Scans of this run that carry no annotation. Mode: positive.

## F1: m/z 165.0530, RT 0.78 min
<91.0379, 1>; <109.0640, 2>; <120.0802, 25>;
<135.0423, 4>; <136.0472, 1>; <137.0596, 4>;
<165.0542, 100>

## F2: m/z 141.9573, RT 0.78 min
<97.9711, 77>; <99.0990, 78>; <115.9804, 100>;
<122.9516, 66>; <124.0378, 93>; <124.9612, 18>;
<128.9107, 95>

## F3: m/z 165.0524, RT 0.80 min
<100.9851, 2>; <105.0322, 8>; <107.0504, 3>;
<109.0654, 7>; <120.0797, 24>; <131.0453, 3>;
<147.0425, 2>; <165.0539, 100>

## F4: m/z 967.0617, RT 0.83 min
<175.9879, 3>; <236.9604, 4>; <255.0967, 8>;
<319.9320, 3>; <321.9315, 6>; <429.9471, 3>;
<463.9863, 3>; <565.9567, 7>; <566.8816, 3>;
<677.9719, 10>; <697.9866, 4>; <789.9803, 10>;
<796.5612, 3>; <807.8604, 3>; <921.7623, 4>;
<922.0143, 100>; <923.0187, 18>; <924.0185, 4>

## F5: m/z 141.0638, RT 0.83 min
<113.9621, 10>; <141.0657, 100>

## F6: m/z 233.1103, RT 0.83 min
<86.0765, 12>; <102.0752, 9>; <132.1004, 8>;
<141.0640, 100>; <141.0899, 7>; <142.0680, 17>;
<154.9905, 9>; <188.0973, 8>; <188.1279, 7>;
<215.2124, 6>; <233.1133, 16>

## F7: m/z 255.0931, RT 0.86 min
<153.1619, 5>; <163.9782, 9>; <172.0074, 8>;
<174.0487, 8>; <195.9385, 6>; <196.0939, 8>;
<197.0431, 10>; <210.0773, 8>; <239.1480, 15>;
<242.0341, 2>; <255.0954, 100>

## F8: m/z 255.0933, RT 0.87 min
<133.0839, 8>; <137.9797, 8>; <154.9839, 4>;
<156.9681, 5>; <214.0221, 6>; <237.2150, 5>;
<238.1413, 5>; <239.1455, 13>; <249.8949, 9>;
<255.0929, 100>

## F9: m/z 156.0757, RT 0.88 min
<155.0301, 8>; <156.0756, 100>; <156.1142, 14>;
<156.1737, 13>

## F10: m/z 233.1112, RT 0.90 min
<102.0618, 10>; <113.9660, 12>; <127.0482, 14>;
<141.0657, 100>; <154.0879, 8>; <170.1220, 10>;
<175.1267, 14>; <186.1149, 9>; <188.1340, 12>

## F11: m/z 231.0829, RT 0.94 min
<95.0126, 9>; <146.1301, 10>; <154.9894, 12>;
<184.0845, 6>; <190.9705, 7>; <214.9036, 2>;
<231.0833, 100>

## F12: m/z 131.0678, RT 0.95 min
<89.0618, 18>; <113.0584, 25>; <113.9636, 62>;
<131.0711, 100>

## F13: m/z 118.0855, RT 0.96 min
<102.0535, 23>; <112.9766, 21>; <118.0842, 100>

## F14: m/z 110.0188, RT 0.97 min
<77.9980, 18>; <90.5273, 14>; <98.0123, 10>;
<98.5115, 100>; <98.6406, 4>; <110.0190, 58>

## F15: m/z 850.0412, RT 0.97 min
<175.9836, 11>; <228.1181, 16>; <231.0806, 13>;
<248.9143, 13>; <339.1732, 26>; <380.9565, 20>;
<388.9856, 23>; <402.7397, 16>; <412.7306, 12>;
<441.9937, 15>; <636.0057, 13>; <650.9849, 13>;
<676.9890, 21>; <755.0211, 16>; <807.9264, 13>;
<807.9887, 100>; <809.0031, 27>; <850.0364, 29>

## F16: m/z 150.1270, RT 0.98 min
<128.0139, 19>; <131.9316, 47>; <132.0089, 39>;
<150.1297, 100>

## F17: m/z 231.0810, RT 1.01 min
<115.9581, 82>; <153.0241, 100>; <214.0865, 65>;
<229.1514, 63>

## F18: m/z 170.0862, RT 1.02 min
<95.0852, 11>; <116.0746, 4>; <138.0606, 8>;
<151.0399, 9>; <165.0543, 100>; <166.0583, 13>;
<168.0982, 5>

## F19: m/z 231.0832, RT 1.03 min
<156.1054, 7>; <171.0648, 12>; <186.1154, 14>;
<211.9478, 11>; <231.0835, 100>

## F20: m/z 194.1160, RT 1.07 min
<113.9599, 21>; <130.9673, 16>; <153.0587, 30>;
<177.0751, 26>; <179.0915, 31>; <194.1180, 100>

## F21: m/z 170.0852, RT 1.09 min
<105.0334, 7>; <109.0594, 7>; <129.9549, 9>;
<135.0435, 11>; <137.0607, 10>; <151.0298, 7>;
<165.0548, 100>; <165.2084, 4>; <166.0621, 16>

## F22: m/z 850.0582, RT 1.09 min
<120.9649, 27>; <205.1355, 18>; <228.1208, 22>;
<250.7153, 13>; <273.1183, 29>; <401.9574, 18>;
<537.8597, 14>; <584.9550, 19>; <614.7119, 5>;
<663.7656, 8>; <672.0521, 9>; <675.9709, 28>;
<749.7910, 18>; <754.9067, 17>; <808.0056, 100>;
<808.9224, 8>; <809.0124, 20>

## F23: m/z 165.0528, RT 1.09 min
<93.0676, 5>; <105.0353, 12>; <109.0676, 4>;
<122.0722, 4>; <131.0746, 5>; <135.0233, 5>;
<135.0470, 8>; <147.0123, 5>; <165.0537, 100>

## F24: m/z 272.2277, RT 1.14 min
<165.0546, 17>; <176.9705, 13>; <193.9290, 14>;
<227.1735, 100>; <230.9833, 12>; <244.8992, 3>

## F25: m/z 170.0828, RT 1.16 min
<88.0747, 4>; <107.0415, 10>; <110.0690, 6>;
<112.0124, 2>; <112.0893, 4>; <116.0710, 16>;
<123.0802, 12>; <129.9370, 11>; <131.9631, 10>;
<137.0683, 15>; <158.0924, 7>; <165.0542, 100>;
<166.0580, 10>

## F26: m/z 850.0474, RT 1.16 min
<228.1300, 22>; <230.1284, 23>; <357.9562, 11>;
<408.8680, 10>; <555.0366, 7>; <564.9387, 13>;
<620.9848, 8>; <633.4298, 4>; <668.9091, 7>;
<673.9651, 13>; <675.9855, 17>; <677.0007, 4>;
<711.8270, 14>; <750.3759, 19>; <808.0142, 100>;
<808.9940, 43>; <810.4389, 7>; <812.9083, 13>

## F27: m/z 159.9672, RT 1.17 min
<97.9695, 51>; <97.9960, 26>; <113.9631, 18>;
<128.9500, 27>; <141.9581, 100>; <143.0664, 14>;
<159.9674, 76>

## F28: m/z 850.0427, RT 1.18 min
<175.9857, 10>; <206.1612, 9>; <208.9492, 9>;
<228.1180, 20>; <229.1527, 10>; <328.9731, 11>;
<394.9778, 14>; <546.8368, 13>; <560.7786, 8>;
<561.9650, 9>; <583.0966, 9>; <675.9807, 14>;
<694.4850, 9>; <745.3711, 14>; <808.0007, 100>;
<808.0822, 9>; <808.9974, 14>; <850.0474, 16>

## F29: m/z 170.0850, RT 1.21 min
<165.0534, 100>; <165.0861, 10>

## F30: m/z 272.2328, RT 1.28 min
<168.0192, 21>; <206.1315, 11>; <213.0695, 15>;
<218.8885, 13>; <219.1142, 15>; <227.1766, 100>;
<227.2194, 13>; <228.1684, 21>; <237.1056, 20>;
<244.0221, 16>

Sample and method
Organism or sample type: Homo sapiens
Acquired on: maXis
Preparation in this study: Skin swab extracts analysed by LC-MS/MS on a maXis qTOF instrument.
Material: skin swab extract
Data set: skin swabs
